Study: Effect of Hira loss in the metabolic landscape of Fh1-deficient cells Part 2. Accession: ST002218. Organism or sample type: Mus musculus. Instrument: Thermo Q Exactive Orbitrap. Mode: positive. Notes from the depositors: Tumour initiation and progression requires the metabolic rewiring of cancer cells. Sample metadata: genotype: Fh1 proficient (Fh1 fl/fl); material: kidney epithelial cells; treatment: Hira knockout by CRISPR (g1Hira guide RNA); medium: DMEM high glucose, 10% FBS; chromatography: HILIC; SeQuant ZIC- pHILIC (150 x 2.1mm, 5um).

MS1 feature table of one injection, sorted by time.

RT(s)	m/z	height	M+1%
1125	212.063	1.3e5	-
1125	296.051	1.0e5	-
1126	88.076	6.6e5	-
1126	141.113	1.5e5	-
1127	234.918	1.1e6	-
1127	168.946	6.9e5	-
1127	274.910	6.3e5	-
1127	102.091	5.6e5	-
1127	318.900	2.9e5	-
1127	340.882	2.3e5	-
1127	296.918	2.0e5	-
1127	402.882	1.6e5	-
1127	380.874	1.1e5	-
1127	380.900	9.5e4	-
1127	212.112	9.5e4	-
1128	147.168	3.7e5	-
1130	204.922	1.0e5	-
1131	226.937	9.8e4	-
1132	98.984	8.3e5	-
1132	72.081	4.6e5	-
1132	186.912	2.5e5	-
1135	226.904	2.5e5	-
1135	266.897	1.3e5	-
1137	180.964	2.1e5	-
1137	404.236	1.2e5	-
1139	212.125	1.1e5	-
1141	212.118	1.3e5	-
1143	89.107	5.7e5	-
1143	184.073	3.1e5	-
1143	212.081	1.9e5	-
1143	212.179	1.1e5	-
1143	212.112	1.1e5	-
1144	186.944	1.3e5	-
1146	88.076	6.9e5	-
1150	212.060	1.1e5	-
1151	98.984	9.0e5	-
1151	88.076	6.3e5	-
1153	202.922	1.4e5	-
1153	139.050	1.0e5	-
1157	164.930	5.0e5	-
